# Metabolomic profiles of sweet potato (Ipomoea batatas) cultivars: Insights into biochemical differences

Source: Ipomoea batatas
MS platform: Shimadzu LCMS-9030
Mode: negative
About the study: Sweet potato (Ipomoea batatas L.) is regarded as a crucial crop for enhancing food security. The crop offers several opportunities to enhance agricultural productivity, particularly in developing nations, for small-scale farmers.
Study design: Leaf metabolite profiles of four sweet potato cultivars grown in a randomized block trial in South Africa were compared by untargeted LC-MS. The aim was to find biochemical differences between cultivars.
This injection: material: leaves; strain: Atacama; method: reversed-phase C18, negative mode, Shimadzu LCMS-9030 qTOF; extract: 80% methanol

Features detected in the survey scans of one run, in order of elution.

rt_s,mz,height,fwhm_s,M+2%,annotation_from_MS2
220,870.2195,6.7e3,11,-,
220,771.1978,1.2e4,4,18,
221,869.2152,1.5e4,12,-,
221,629.0880,4.7e3,4,-,
221,371.0987,1.5e4,4,-,
221,553.0973,9.2e3,5,-,
221,531.1152,1.7e5,9,-,C25H23O13-
221,369.0832,7.5e3,4,-,
222,367.1039,1.2e4,5,-,C17H19O9-
222,595.0773,3.6e4,6,12,C25H23O15S-
223,203.0923,4.7e3,4,-,
223,873.2268,7.8e3,4,-,
223,625.1420,1.4e5,4,8,
223,820.1892,9.4e4,4,17,
223,409.5912,8.5e3,5,-,
223,842.1716,7.6e3,5,21,
223,161.0816,7.7e3,4,-,
223,595.1325,5.3e3,4,-,
223,467.1597,4.9e3,9,-,
224,661.1190,4.6e3,4,47,
224,337.0930,7.1e3,4,-,
224,363.0755,5.3e3,4,-,
224,431.1927,1.4e4,4,-,
225,695.1628,2.8e4,10,12,C34H31O16-
225,547.1383,7.8e3,4,-,
225,395.1926,3.1e4,3,4,
225,514.1130,9.1e3,4,-,
226,677.1733,7.8e3,4,19,C31H33O17-
226,463.0888,6.6e3,3,-,
226,515.6254,9.7e3,11,-,
226,693.1474,2.9e4,9,-,C34H29O16-
226,297.0651,1.4e4,3,7,
226,537.1023,1.5e4,2,-,
226,763.2108,6.7e3,2,12,
226,411.1335,6.5e3,4,-,
227,627.0494,3.6e4,6,18,
228,614.0969,8.6e3,10,-,
228,493.0995,7.2e3,7,-,
228,515.9379,4.4e3,8,-,
228,515.1207,6.9e5,12,-,C25H23O12-
228,515.7327,4.8e3,8,-,
228,515.6823,4.7e3,6,-,
228,515.5697,4.6e3,9,-,
228,380.9926,1.4e4,6,-,C15H9O10S-
228,441.1229,9.2e3,6,-,
228,515.6516,5.8e3,9,-,
229,353.0881,5.8e4,6,-,C16H17O9-
229,897.1210,4.0e4,5,20,
229,557.0614,1.4e4,5,-,C22H21O15S-
229,958.2533,7.5e3,5,-,
229,515.9658,4.6e3,8,-,
229,515.5980,6.2e3,9,-,
229,515.7617,5.3e3,8,-,
229,515.4137,5.2e3,8,-,
229,515.8093,4.8e3,6,-,
229,515.4855,4.7e3,9,-,
229,957.2492,1.6e4,5,-,
229,515.7106,5.5e3,9,-,
230,613.0937,2.9e4,9,-,
230,353.0151,1.0e4,4,-,
230,191.0559,9.3e3,6,-,
230,515.0115,6.0e3,4,-,
230,518.1291,1.3e4,10,-,
230,515.0025,4.8e3,8,-,
230,955.2353,2.2e4,5,-,
231,509.1343,2.0e4,9,16,
231,597.1023,1.3e4,10,-,
231,439.1072,1.2e4,4,-,
231,515.5148,4.6e3,8,-,
231,837.1938,6.8e3,4,-,
231,321.0651,1.2e4,4,-,
232,979.2173,1.5e4,4,22,
232,609.1467,2.3e4,5,8,
232,477.1047,8.4e3,10,10,
233,463.0889,7.9e4,6,6,
233,343.1073,4.7e3,5,-,
233,859.2354,6.1e3,4,-,
234,921.2150,6.4e4,4,21,
234,353.0084,9.3e3,2,-,
234,405.0866,6.0e4,5,9,C16H21O10S-
234,323.0808,1.8e4,4,-,
234,549.0894,1.3e4,5,-,Quercetin 3-O-malonylglucoside; C24H22O15 [M-H]-
234,304.9797,4.5e3,5,-,
234,505.0995,2.8e4,5,-,
234,953.2201,2.5e4,4,-,
234,965.2770,1.1e4,5,-,
235,607.1316,2.9e4,5,-,C27H27O16-
235,841.2236,8.1e3,3,21,
235,509.0879,4.7e3,5,-,
235,437.0918,3.9e4,4,-,
235,325.0964,1.7e4,4,9,
235,967.1996,1.3e4,3,26,
235,760.1152,6.6e3,6,-,
236,438.0950,9.8e3,4,-,
236,449.1491,1.8e4,6,-,
236,451.0711,1.4e4,4,11,
236,529.1360,9.8e3,7,-,
236,781.2035,8.2e3,4,-,
236,696.1664,5.2e3,6,-,
236,912.1396,4.5e3,4,-,
236,502.0510,9.6e3,8,-,
236,503.1222,6.7e3,6,-,
237,911.1369,9.1e3,4,-,
237,967.2906,6.4e3,5,-,
237,527.0509,1.1e4,5,13,
237,447.0939,2.9e4,5,-,
237,593.1519,8.4e3,5,-,
237,265.0752,9.3e3,4,-,
237,452.1680,4.5e3,4,-,
238,721.1788,5.5e3,4,33,
238,193.0506,2.1e5,6,2,
238,461.1097,2.0e4,5,-,
238,451.1647,1.9e4,4,-,
238,549.1988,1.4e4,5,-,C27H33O12-
238,499.1255,6.2e3,8,-,
239,505.2660,8.1e3,4,-,
239,823.2145,5.3e3,5,33,
239,263.0960,1.4e4,4,-,
239,671.1202,1.2e4,6,-,
239,557.0617,9.2e3,5,-,
239,489.1048,7.9e3,4,-,
239,533.0957,5.3e3,5,-,
240,863.2093,2.4e4,5,22,
240,591.1366,1.2e4,4,-,C27H27O15-
240,347.0810,1.7e5,5,-,
240,243.9869,1.6e4,31,-,
240,677.1526,5.9e4,5,11,3;4;5-tricaffeoylquinic acid; C34H30O15 [M-H]-
240,611.1783,1.6e4,6,-,C31H31O13-
241,483.1516,6.5e3,5,12,C22H27O12-
242,521.2612,1.1e4,6,-,
242,281.1396,6.7e3,4,-,
242,945.2518,5.8e3,4,28,
243,681.2207,6.4e3,4,21,
243,236.9789,4.6e3,38,-,
243,783.2193,3.5e4,4,-,
243,267.0909,1.0e5,5,-,
243,349.0954,2.1e4,5,9,
243,518.1379,1.1e4,5,-,
243,415.1978,5.4e3,5,-,
243,473.1462,1.2e4,5,-,C24H25O10-
244,371.1350,4.9e3,6,-,
244,511.2194,1.4e4,6,12,
244,498.2103,1.1e4,5,-,
244,269.0883,6.7e3,5,-,
244,314.9798,6.0e3,1,-,
244,683.1667,7.5e3,7,21,
244,561.1260,6.3e3,5,-,C26H25O14-
244,925.1526,4.8e3,4,-,
245,499.2069,5.1e3,6,-,
245,497.2069,4.4e4,5,-,
245,911.1367,2.8e4,5,40,
246,395.0083,2.7e5,5,8,C16H11O10S-
246,315.0512,2.1e4,5,-,
246,419.1929,8.5e3,9,-,
246,813.0066,5.3e3,4,24,
246,603.1759,4.6e3,5,31,
246,409.0240,4.1e4,6,-,
246,479.2504,1.1e4,8,-,C22H39O11-
246,314.9774,7.8e3,1,-,
246,417.2135,5.3e3,6,-,
246,457.2087,4.9e3,6,-,
246,823.2685,1.2e4,3,17,
246,829.1283,4.6e3,4,21,
247,413.1459,1.9e4,5,8,
247,450.0561,8.1e3,4,-,
247,519.1882,7.4e3,4,-,
248,531.1517,8.7e3,5,-,C26H27O12-
248,369.1227,4.4e3,5,-,
248,459.2241,2.4e4,4,-,
248,413.2186,6.1e3,4,-,
248,869.3462,5.2e3,4,20,
248,495.1912,5.1e3,11,-,
248,311.1171,2.8e4,4,7,
248,510.9631,7.7e3,47,-,
249,481.1723,8.5e3,9,-,
249,373.1871,6.4e3,4,-,
249,487.1620,4.5e3,4,-,
249,497.1673,2.1e4,4,11,C23H29O12-
250,581.2649,4.9e3,8,-,
251,723.5040,9.1e4,4,11,
251,713.4751,4.8e4,4,42,
251,583.2403,5.5e3,4,-,
251,677.4982,5.4e3,4,-,
252,379.0134,3.0e4,6,11,C16H11O9S-
252,509.1673,1.4e4,5,-,C24H29O12-
253,467.1599,1.2e4,5,-,
253,465.1774,6.8e3,5,-,
253,533.2067,4.8e3,7,-,
253,328.9906,4.4e3,1,-,
253,505.2660,3.3e4,8,7,
254,453.1709,7.4e4,5,12,
254,925.1523,8.9e3,6,25,
254,467.2141,6.9e3,5,-,
254,329.0669,5.0e3,6,-,
254,409.0240,2.8e5,6,9,
254,841.0379,6.0e3,5,28,
254,431.0060,4.4e3,7,-,
254,477.0114,7.5e3,6,-,C18H14NaO12S-
254,289.1083,7.3e3,5,-,C16H17O5-
255,611.1784,1.0e4,11,-,
255,504.2540,6.2e3,7,-,
255,461.2396,8.9e3,12,-,
256,983.1945,5.5e3,3,-,
256,503.2506,2.2e4,7,-,
256,487.1616,6.6e3,5,-,
256,530.1758,5.3e3,5,-,
256,573.1623,4.5e4,4,9,C28H29O13-
256,399.1793,6.2e3,6,7,
256,395.1385,6.0e3,6,17,
257,529.1724,1.6e4,5,-,C27H29O11-
257,619.2406,1.3e4,5,-,
257,572.2542,9.8e3,5,24,
257,575.2509,7.5e3,6,24,
258,463.2552,6.4e3,12,-,
258,414.1597,2.2e4,5,-,
258,369.1687,7.7e3,6,-,
258,579.2096,1.2e4,6,-,C28H35O13-
259,371.1385,5.2e3,5,-,
259,493.2150,4.6e3,9,-,
260,949.6727,3.2e4,5,-,
260,535.2193,2.3e4,5,-,
260,375.2029,7.1e3,4,-,
260,939.6440,3.7e4,4,46,
260,951.6788,6.3e3,4,-,
260,577.2823,5.9e3,6,-,
261,673.2892,4.7e3,4,-,
261,479.1964,1.7e4,11,-,
261,293.1066,4.4e3,6,-,
262,759.2900,2.5e4,4,14,
262,383.1386,8.3e3,5,-,
262,505.2300,4.6e3,8,-,
262,493.2241,4.5e3,3,-,
262,715.2999,1.4e4,4,15,
262,480.1997,4.6e3,11,-,
262,621.2926,4.5e3,8,17,
263,665.2826,1.5e4,6,-,C33H45O14-
264,343.0100,1.2e4,2,-,
264,327.9638,5.0e3,1,-,
264,425.0398,4.8e4,7,-,
264,939.1683,9.1e3,6,-,
265,343.0827,8.4e3,7,-,C18H15O7-
265,295.1221,7.9e3,6,-,
265,423.0399,4.9e5,7,-,C18H15O10S-
265,869.0693,3.2e4,6,23,
265,426.0419,8.4e3,7,-,
266,445.0215,8.0e3,8,-,
266,491.0273,1.6e4,8,10,C19H16NaO12S-
266,327.9806,5.3e3,2,-,
267,475.2191,7.4e3,5,-,
268,729.2790,1.0e4,5,18,
268,685.2888,8.7e3,5,15,
268,492.2970,5.9e3,5,-,
269,487.2555,2.2e4,10,-,
269,488.2590,6.2e3,9,-,
271,225.0717,5.3e3,6,-,
271,393.0290,8.5e4,7,13,C17H13O9S-
271,445.2447,4.6e3,8,-,
271,403.1769,5.9e3,5,-,C22H27O7-
273,327.2180,2.1e4,6,-,
273,395.0284,6.1e3,4,-,
275,589.3240,6.6e3,5,11,
275,479.2037,4.9e3,8,-,
277,647.2718,6.7e3,15,-,C33H43O13-
279,395.0093,4.9e3,9,-,
279,635.2359,1.1e4,5,-,C31H39O14-
279,213.1495,7.6e3,5,-,
279,591.2459,5.6e3,6,-,
281,321.1379,5.9e3,6,-,
283,563.2145,6.1e3,6,-,C28H35O12-
284,727.2636,9.7e3,5,17,
285,683.2738,6.7e3,5,-,
287,581.2710,8.1e3,12,-,
287,207.1390,8.5e3,5,-,
287,579.2588,6.3e3,12,-,
289,239.0876,6.3e3,7,-,
293,293.1760,2.0e4,6,-,
293,591.3029,7.3e3,11,-,
294,589.2876,6.7e3,11,-,
298,487.2557,5.7e4,6,7,
298,417.1925,6.4e3,6,-,
298,583.2166,4.8e3,5,-,
299,553.2280,5.0e3,5,-,
303,493.2216,1.9e4,9,8,
304,445.2447,5.3e3,6,-,
309,593.2649,6.0e3,10,-,
309,309.2074,4.6e3,9,-,
310,737.3616,7.3e3,12,-,
314,521.2765,1.8e4,7,-,C28H41O9-
315,523.2913,9.0e3,7,-,
324,575.3082,1.4e4,12,-,C28H47O12-
324,565.2793,1.1e4,11,43,
325,309.2074,1.6e4,5,-,
328,447.2395,5.4e4,6,-,
330,450.2581,6.6e3,6,-,
330,449.2545,2.3e4,6,-,C25H37O7-
332,505.2815,8.4e3,6,-,
336,126.9046,4.8e3,119,-,
346,431.2444,1.5e4,6,-,
348,433.2594,5.7e3,5,-,C25H37O6-
360,293.2123,5.7e4,6,-,
361,563.2540,4.7e3,11,-,
362,719.3508,5.5e3,7,-,
363,462.2585,1.5e4,6,-,
363,493.2814,4.8e4,6,7,
363,529.2562,9.0e3,6,-,
363,461.2551,5.0e4,6,-,
363,575.2542,1.0e4,11,-,
363,531.2574,4.7e3,5,-,
366,463.2702,2.8e4,6,-,
367,265.1479,1.3e4,7,-,
371,557.2979,1.1e4,3,9,
371,547.2690,6.0e3,2,36,
372,723.2786,4.9e3,2,-,
372,779.3252,7.5e3,8,-,
372,723.2543,5.2e3,7,-,
372,941.5182,5.4e3,5,-,
373,723.1569,4.8e3,8,-,
373,711.3379,2.6e5,7,-,
373,714.3393,3.6e4,7,-,
373,757.3431,1.7e4,7,-,
373,722.1237,7.7e3,6,-,
373,721.7117,5.4e3,6,-,
373,443.1415,4.7e3,6,-,
373,722.3703,5.1e5,7,-,
373,722.0302,9.3e3,6,-,
373,739.3601,6.4e3,7,-,
373,721.7997,6.1e3,5,-,
373,723.0014,5.7e3,5,-,
373,721.3798,2.4e5,2,-,
373,789.3540,5.1e4,7,-,
373,722.7792,4.4e3,7,-,
373,758.3463,6.4e3,7,-,
373,721.8371,6.3e3,6,46,
373,722.6557,4.5e3,5,-,
374,675.3614,1.6e5,7,10,
374,723.3727,1.6e5,7,5,
374,712.3413,9.8e4,7,-,
374,397.1357,1.5e4,7,-,
374,772.3623,1.1e4,7,-,
374,721.9317,7.5e3,6,-,
374,722.0637,7.2e3,6,-,
374,415.1463,6.4e3,6,-,
374,723.1014,5.2e3,7,-,
374,721.9658,8.1e3,6,-,
374,721.9974,7.8e3,6,-,
374,722.1527,7.4e3,5,-,
374,721.8654,5.5e3,4,-,
374,773.3376,3.4e4,8,-,
374,738.3568,1.5e4,7,-,
375,713.3368,1.1e5,7,-,
375,790.3573,2.0e4,7,8,
375,787.3502,4.4e3,8,-,
375,721.3666,7.3e5,15,-,
375,771.3588,2.7e4,7,-,
375,723.1353,4.6e3,7,-,
376,774.3408,1.2e4,9,-,
376,807.3131,7.9e3,15,23,
379,713.2440,4.9e3,19,-,
379,297.1530,4.7e3,8,-,
380,577.6178,7.3e3,10,14,
380,579.8847,5.9e3,2,-,
381,579.1266,6.4e3,8,-,
381,721.4137,1.4e4,4,-,
381,721.4775,6.2e3,4,-,
381,578.9594,6.1e3,12,-,
381,577.6904,8.3e3,12,-,
381,577.9477,8.5e3,13,-,
382,577.9195,8.5e3,13,-,
382,519.2571,6.4e3,7,-,
382,579.0538,4.9e3,14,-,
383,518.2535,2.2e4,7,-,C24H41NO9P-
383,577.8932,8.7e3,13,-,
383,593.2745,2.8e5,9,-,LPI 18:3; C27H47O12P [M-H]-
383,578.0514,8.5e3,14,-,
383,577.2706,7.7e5,19,-,
383,578.2735,4.9e5,16,-,
383,577.7459,8.8e3,12,-,
384,527.2874,1.2e4,6,-,C27H43O10-
384,577.8346,9.7e3,11,-,
384,577.9732,8.8e3,12,-,
384,578.8231,7.2e3,13,-,
384,577.7756,9.7e3,14,-,
384,577.8060,9.5e3,14,-,
384,577.9992,8.3e3,13,-,
384,578.9333,5.5e3,14,-,
384,578.9034,5.4e3,15,-,
384,579.2722,1.9e5,15,-,
384,578.8716,6.8e3,12,-,
384,577.7148,6.3e3,6,-,
384,578.9896,5.4e3,9,-,
384,578.7322,4.4e3,14,-,
385,577.5788,7.3e3,14,-,
385,578.4518,4.9e3,11,-,
386,579.8783,4.4e3,2,-,
386,577.6573,7.1e3,14,-,
386,391.2608,4.7e3,7,-,
387,579.0205,6.1e3,13,-,
387,579.9111,5.7e3,9,-,
387,581.2755,9.7e3,15,-,
387,311.2019,9.0e3,8,-,C21H27O2-
